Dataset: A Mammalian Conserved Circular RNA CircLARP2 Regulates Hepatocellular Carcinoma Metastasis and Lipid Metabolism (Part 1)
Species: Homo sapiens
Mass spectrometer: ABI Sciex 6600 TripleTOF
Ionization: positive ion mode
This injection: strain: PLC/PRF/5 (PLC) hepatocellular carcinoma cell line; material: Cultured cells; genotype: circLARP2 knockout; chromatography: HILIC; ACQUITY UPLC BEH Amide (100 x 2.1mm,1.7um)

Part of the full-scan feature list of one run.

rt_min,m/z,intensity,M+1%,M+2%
8.58,1081.6967,1.6e6,53,-
8.60,788.5205,1.2e7,48,-
8.60,547.4709,6.3e6,38,-
8.60,647.5020,3.1e6,47,-
8.61,1024.6741,1.7e6,65,-
8.63,688.4898,1.5e7,34,8
8.63,1472.0642,2.3e6,93,-
8.63,870.5213,1.9e6,45,-
8.63,710.4714,1.7e6,-,-
8.64,802.5339,2.3e7,50,-
8.64,1227.7549,1.4e7,71,26
8.64,765.5596,3.8e6,-,-
8.64,1536.0967,2.6e6,76,-
8.64,1510.0799,2.3e6,-,-
8.64,1560.0947,1.9e6,132,-
8.64,762.5632,1.9e6,51,-
8.64,1265.7095,1.7e6,62,-
8.65,1342.3997,8.5e6,20,-
8.65,810.5998,8.0e6,58,-
8.65,840.5500,1.9e6,52,-
8.65,894.5999,1.7e6,-,-
8.65,1209.7453,1.7e6,72,-
8.65,747.5995,1.6e6,-,-
8.67,738.5053,2.0e7,47,-
8.67,597.4864,5.4e6,47,-
8.67,861.5463,1.9e6,-,-
8.67,822.5260,1.6e6,58,-
8.68,736.5833,4.2e6,-,-
8.68,883.5286,2.3e6,51,-
8.68,1040.6709,1.7e6,75,-
8.70,601.5177,1.8e7,42,9
8.70,1340.8958,1.1e7,142,-
8.70,1342.9013,3.7e6,-,-
8.70,704.5741,3.3e6,-,-
8.70,686.5080,2.9e6,41,-
8.70,878.5730,2.5e6,-,-
8.71,536.5027,1.7e6,32,-
8.73,715.5734,1.2e7,44,12
8.73,688.5257,9.6e6,-,-
8.73,738.5419,3.4e6,56,-
8.73,752.5574,2.7e6,38,-
8.74,828.5495,1.1e7,58,-
8.74,846.5217,1.8e6,53,-
8.74,1458.0483,1.6e6,127,-
8.76,764.5197,3.8e6,-,-
8.76,1448.0666,2.7e6,-,-
8.76,1524.0976,2.6e6,107,-
8.76,786.5276,2.3e6,-,-
8.76,1496.0647,1.8e6,109,-
8.77,741.5514,6.9e6,34,-
8.77,1436.0655,4.3e6,99,46
8.77,1474.0830,4.2e6,100,44
8.77,689.5286,3.7e6,-,-
8.77,720.4961,3.6e6,42,-
8.77,836.6147,2.6e6,65,-
8.77,808.5104,2.4e6,38,-
8.77,844.5236,1.7e6,-,-
8.78,778.5337,1.6e7,-,-
8.78,589.5179,5.1e6,44,-
8.78,651.5329,3.1e6,60,-
8.80,613.5177,1.1e7,39,12
8.80,750.5631,2.2e6,-,-
8.80,835.5890,2.1e6,-,-
8.81,776.5564,1.2e7,48,26
8.81,584.5601,6.9e6,38,-
8.81,816.6448,2.7e6,56,-
8.81,890.5719,2.1e6,-,-
8.81,873.5457,1.7e6,-,-
8.83,628.5363,6.9e6,-,-
8.83,712.5246,5.7e6,44,-
8.83,882.5987,2.7e6,58,-
8.83,750.5047,2.5e6,-,-
8.83,887.5619,1.9e6,55,-
8.83,850.5936,1.8e6,51,-
8.83,909.5439,1.7e6,52,-
8.84,1065.7021,1.8e7,60,22
8.84,1047.6932,6.0e6,60,24
8.84,1110.7603,3.9e6,67,23
8.84,1103.6576,3.1e6,59,32
8.84,1082.7286,2.1e6,55,-
8.86,904.5890,2.4e6,65,-
8.86,1407.8134,2.1e6,38,-
8.87,1384.8292,4.0e6,102,41
8.87,639.5335,3.1e6,54,-
8.87,752.5802,2.1e6,54,-
8.88,714.5050,9.8e6,56,-
8.88,313.2729,3.8e6,27,-
8.88,526.5184,2.2e6,29,-
8.90,573.4866,3.8e6,49,-
8.90,1406.8106,2.3e6,-,-
8.90,1501.1011,1.9e6,59,-
8.90,1462.0811,1.7e6,88,52
8.91,766.5323,1.7e7,43,-
8.91,804.5498,8.2e6,46,-
8.91,856.5831,6.2e6,52,-
8.91,785.5777,4.5e6,-,-
8.91,860.6077,3.3e6,51,-
8.91,611.5389,1.9e6,39,-
8.91,838.6301,1.8e6,53,-
8.92,878.6178,3.1e6,50,-
8.92,748.5120,2.1e6,45,-
8.92,629.5399,1.6e6,-,-
8.94,900.6020,2.9e6,56,-
8.94,844.6157,2.5e6,-,-
8.94,862.6227,2.4e6,51,-
8.94,536.5024,2.3e6,-,-
8.94,1069.7340,2.2e6,72,-
8.94,799.5933,1.9e6,-,-
8.95,1006.6652,1.4e7,55,20
8.95,520.5079,1.2e7,40,10
8.95,814.5725,4.0e6,-,-
8.95,776.5202,3.4e6,60,-
8.95,760.4847,2.8e6,42,-
8.95,662.4482,2.5e6,-,-
8.95,663.4522,2.1e6,46,-
8.95,502.4972,1.7e6,44,-
8.97,777.6098,1.1e7,46,12
8.97,1062.6315,2.6e6,66,-
8.99,597.4864,9.6e6,39,11
8.99,264.2680,6.4e6,22,-
9.00,676.5256,6.6e6,-,-
9.00,815.5754,2.4e6,-,-
9.00,563.5022,1.9e6,48,-
9.01,776.5558,1.7e7,45,-
9.01,691.5737,1.0e7,46,11
9.01,796.5746,4.6e6,21,-
9.01,797.5286,2.7e6,79,-
9.01,790.5346,2.3e6,-,-
9.01,816.5480,1.7e6,49,-
9.01,747.5152,1.6e6,-,-
9.02,734.5679,3.0e6,-,-
9.02,506.4925,2.8e6,39,-
9.02,709.5407,2.6e6,29,-
9.03,716.5562,1.8e7,-,-
9.03,714.5416,1.4e7,42,-
9.03,752.5186,8.1e6,48,-
9.03,636.4944,7.0e6,39,15
9.03,668.5448,6.5e6,38,-
9.03,858.5986,6.0e6,49,-
9.03,844.5790,5.2e6,48,-
9.03,821.5838,4.0e6,36,-
9.03,686.5549,3.3e6,45,15
9.03,760.5842,2.5e6,-,-
9.03,728.5193,2.2e6,47,-
9.03,722.5680,1.8e6,52,-
9.05,623.5023,1.4e7,38,-
9.05,736.5836,6.9e6,46,-
9.05,816.5884,3.7e6,-,-
9.05,746.5120,3.6e6,-,-
9.05,883.5302,3.4e6,44,-
9.05,786.4988,3.2e6,-,-
9.05,556.5285,2.9e6,38,-
9.05,906.6026,2.2e6,58,-
9.05,1512.0947,1.6e6,-,-
9.06,534.4871,2.1e6,-,-
9.08,717.5607,8.8e6,-,-
9.08,878.5720,5.2e6,53,-
9.08,844.5244,4.5e6,-,-
9.08,1536.0955,4.1e6,96,-
9.08,775.5460,3.5e6,-,-
9.08,1634.1078,2.6e6,86,-
9.08,1500.0977,2.1e6,-,-
9.09,1562.1113,9.0e6,92,61
9.09,1550.1138,8.0e6,95,55
9.09,928.5880,6.1e6,50,-
9.09,911.5626,5.3e6,47,-
9.09,1524.1030,3.3e6,-,-
9.09,676.4906,2.0e6,-,-
9.10,750.5630,1.1e7,48,33
9.10,1532.1182,5.1e6,-,-
9.10,887.5615,3.4e6,-,-
9.12,1570.1169,1.4e7,80,47
9.12,688.5265,7.9e6,47,-
9.12,1459.1163,7.7e6,97,-
9.12,802.5724,7.0e6,-,-
9.12,803.5751,6.0e6,-,-
9.12,1588.1302,5.9e6,112,70
9.12,1576.1301,4.8e6,-,-
9.12,678.5396,3.4e6,-,-
9.12,217.8915,3.2e6,-,-
9.12,718.5699,2.6e6,-,-
9.13,1638.1447,1.3e7,97,61
9.13,1467.1227,1.2e7,94,57
9.13,1447.1178,7.1e6,83,62
9.13,1428.1207,5.9e6,133,-
9.15,676.5261,1.1e7,43,-
9.15,1485.1290,7.8e6,93,-
9.15,741.5272,6.1e6,-,-
9.15,1433.0972,5.3e6,93,-
9.15,369.3509,4.9e6,-,-
9.16,1473.1323,4.3e6,126,-
9.16,301.8307,4.0e6,-,-
9.18,1513.0989,2.2e7,-,-
9.18,685.5629,1.6e7,-,-
9.18,779.5754,8.2e6,-,-
9.18,226.1197,6.6e6,-,-
9.18,904.5902,5.0e6,-,-
9.20,836.5929,5.3e6,-,-
9.21,1470.0834,7.9e6,46,-
9.22,778.5716,1.9e7,-,-
9.22,686.5658,8.6e6,-,-
9.22,1496.1011,7.0e6,121,-
9.22,1664.1585,5.3e6,94,-
9.22,1421.0996,3.4e6,138,-
9.23,1425.0690,3.6e6,-,-
9.24,264.2680,1.2e7,-,-
9.24,721.5842,6.5e6,38,-
9.24,702.5078,3.2e6,-,-
9.24,280.2628,2.6e6,-,-
9.26,844.6119,2.0e7,59,-
9.26,1488.0966,1.2e7,101,-
9.26,854.5679,7.3e6,65,-
9.26,1450.0794,4.8e6,106,-
9.26,744.4924,3.2e6,-,-
9.27,884.6057,6.6e6,-,-
9.27,742.5718,5.4e6,-,-
9.27,502.4969,3.9e6,-,-
9.27,1478.1017,3.2e6,-,-
9.29,1564.1293,1.8e7,112,50
9.29,804.5869,1.3e7,51,-
9.29,584.5608,9.2e6,32,-
9.29,752.5198,3.7e6,-,-
9.29,770.5092,3.0e6,-,-
9.30,1435.1215,2.3e7,92,49
9.30,690.5398,1.3e7,41,-
9.30,740.5573,1.2e7,41,-
9.30,702.5403,1.1e7,-,-
9.30,864.6141,8.2e6,-,-
9.30,615.5320,7.6e6,-,-
9.30,1472.0977,4.9e6,97,-
9.31,678.5402,2.0e7,49,-
9.31,1477.0987,8.4e6,-,-
9.31,880.5878,8.1e6,-,-
9.31,863.5606,6.2e6,-,-
9.31,698.5543,6.1e6,-,-
9.33,1498.1182,1.5e7,80,42
9.33,1486.0792,4.7e6,114,-
9.33,1502.1143,4.4e6,119,-
9.34,1462.1373,8.1e6,-,-
9.34,752.5577,4.5e6,-,-
9.35,1476.0931,6.8e6,-,-
9.37,1524.1303,5.3e6,-,-
9.38,904.5890,2.5e7,68,26
9.38,1461.1336,9.3e6,-,-
9.38,1595.1087,4.0e6,-,-
9.40,887.5610,2.5e7,52,23
9.40,1619.1087,1.3e7,111,49
9.40,881.5932,6.0e6,-,-
9.40,932.6182,4.1e6,-,-
9.40,341.3041,3.7e6,-,-
9.41,736.5654,2.3e7,-,-
9.41,1525.1359,7.0e6,-,-
9.41,653.5495,7.6e6,-,-
9.41,217.8852,3.9e6,-,-
9.41,1646.1220,3.6e6,-,-
9.42,793.5923,2.5e7,29,-
9.42,786.5811,5.3e6,-,-
9.42,703.5427,3.7e6,-,-
9.44,1496.0679,1.0e7,108,47
9.44,536.1647,7.0e6,-,-
9.44,1645.1284,4.3e6,-,-
9.44,654.5522,3.4e6,-,-
9.44,538.1613,2.8e6,-,-
9.45,492.4765,9.7e6,36,-
9.46,1565.1326,6.0e6,-,-
9.46,866.6253,4.9e6,59,-
9.47,301.8317,1.3e7,-,-
9.48,1590.1434,5.0e6,90,-
9.48,521.5106,4.0e6,-,-
9.49,820.5825,1.2e7,63,-
9.51,705.5591,8.5e6,31,-
9.51,766.5951,8.1e6,60,-
9.51,1616.1635,4.2e6,-,-
9.52,1548.0982,1.4e7,-,-
9.52,1480.0698,1.1e7,85,58
9.52,728.5220,2.8e6,-,-
9.53,581.4915,9.2e6,43,-
9.54,1454.0547,5.7e6,78,-
9.55,714.5413,1.4e7,43,-
9.55,754.5730,8.6e6,41,-
9.55,778.5731,5.7e6,-,-
9.55,629.5488,1.7e7,-,-
9.55,359.2571,2.9e6,-,-
9.56,1593.1637,7.5e6,-,-
9.56,779.5764,4.6e6,-,-
9.56,339.2885,3.4e6,-,-
9.56,1529.1290,3.3e6,-,-
9.56,812.5943,3.2e6,-,-
9.58,1599.1470,6.0e6,-,-
9.58,664.4899,5.9e6,-,-
9.59,1581.1440,1.4e7,-,-
9.59,1452.0958,9.8e6,102,42
9.59,536.5029,5.4e6,-,-
9.59,301.8273,4.0e6,-,-
9.59,752.5207,3.1e6,-,-
9.61,812.5470,8.8e6,69,-
9.61,1580.1388,8.2e6,-,-
9.61,630.5524,7.6e6,-,-
9.61,1510.1153,5.3e6,82,-
9.61,262.2521,5.0e6,-,-
9.61,728.5566,3.8e6,-,-
9.61,756.5490,3.7e6,-,-
9.61,1507.0933,3.5e6,-,-
9.61,840.6080,3.3e6,-,-
9.62,1478.1135,2.2e7,80,38
9.62,518.4921,1.9e7,37,-
9.62,838.5580,1.6e7,70,-
9.62,780.5880,1.1e7,50,-
9.62,1437.1344,8.8e6,102,47
9.62,789.5447,8.5e6,-,-
9.62,1592.1584,5.4e6,-,-
9.62,1538.1122,3.8e6,-,-
9.62,1462.1212,2.8e6,-,-
9.63,858.5988,7.3e6,56,-
9.63,1582.1442,4.5e6,-,-
9.64,704.5550,2.1e7,-,-
9.64,727.5696,7.8e6,-,-
9.64,502.4971,7.3e6,-,-
9.64,1495.1506,5.6e6,87,-
9.64,607.5074,2.9e6,-,-
9.65,780.5494,2.3e7,53,-
9.65,615.5334,1.4e7,42,-
9.65,217.8808,3.5e6,-,-
9.66,264.2680,1.8e7,19,-
9.66,1607.1566,4.8e6,-,-
9.66,503.5008,3.9e6,-,-
9.66,1410.1695,2.4e6,-,-
9.68,1574.1505,2.6e7,109,-
9.68,740.5569,1.9e7,44,-
9.68,1489.1671,7.8e6,-,-
9.68,1520.1430,5.8e6,-,-
9.68,538.5180,4.0e6,-,-
9.69,864.6383,8.8e6,41,-
9.69,522.5221,5.0e6,-,-
9.70,736.5845,9.9e6,56,-
9.72,1600.1655,1.2e7,122,-
9.72,1449.0758,7.3e6,-,-
9.72,282.2784,3.9e6,-,-
9.73,604.5365,1.7e7,32,-
9.74,788.5421,1.3e7,-,-
9.74,712.4870,2.9e6,-,-
9.74,251.1998,2.1e6,-,-
9.75,806.5656,1.7e7,59,-
9.75,730.5709,9.2e6,-,-
9.75,762.6017,9.0e6,50,-
9.75,1430.0219,8.3e6,-,-
9.75,1498.0813,8.2e6,101,91
9.75,1530.1466,8.2e6,-,-
9.75,718.5634,5.2e6,-,-
9.75,710.5097,5.2e6,47,-
9.75,880.5886,4.6e6,-,-
9.75,863.5619,3.2e6,-,-
9.75,641.5481,2.9e6,-,-
9.76,1448.1033,1.8e7,79,47
9.76,846.5983,1.5e7,86,22
9.76,778.5734,7.9e6,51,-
9.76,842.6248,5.2e6,56,-
9.76,1486.0987,1.9e6,-,-
9.78,1474.1177,2.4e7,97,-
9.78,1480.0295,6.2e6,88,-
9.79,1576.1651,2.1e7,105,-
9.79,1524.1098,1.3e7,101,50
9.79,702.5411,7.6e6,31,-
9.79,731.5756,5.2e6,-,-
9.79,712.5225,4.7e6,-,-
9.79,1579.1741,4.6e6,63,-
9.79,1477.1226,3.6e6,-,-
9.80,1550.1477,1.9e7,114,66
9.80,1482.1299,1.6e7,90,54
9.80,1456.0318,9.9e6,80,36
9.80,814.5703,8.8e6,42,-
9.80,1380.0790,6.7e6,94,-
9.80,1502.1020,2.3e6,-,-
9.81,1584.1678,1.1e7,97,50
9.81,313.2729,3.5e6,-,-
9.83,1525.1263,1.1e7,-,-
9.83,1410.0858,9.2e6,75,40
9.83,906.6038,6.4e6,75,-
9.83,778.5362,5.4e6,-,-
9.83,1558.1136,5.2e6,101,-
9.83,1422.0859,5.2e6,-,-
9.83,889.5776,5.1e6,56,-
9.83,1432.0359,5.1e6,72,-
9.83,704.5793,4.1e6,-,-
9.83,1424.0937,2.7e6,-,-
9.83,591.5337,2.4e6,-,-
9.83,713.5263,2.1e6,-,-
9.84,1478.1139,1.1e7,86,-
9.84,653.5492,6.6e6,59,-
9.84,1452.0995,5.8e6,-,-
9.84,1506.0447,5.6e6,67,-
9.84,339.2887,4.2e6,-,-
9.84,1440.0979,3.7e6,-,-
9.84,430.3791,3.5e6,-,-
9.84,738.5031,3.2e6,-,-
9.84,868.6421,2.9e6,-,-
9.84,755.5388,2.1e6,-,-
9.85,1610.1859,6.9e6,91,56
9.85,1486.0849,4.6e6,86,-
9.85,728.5570,3.3e6,-,-
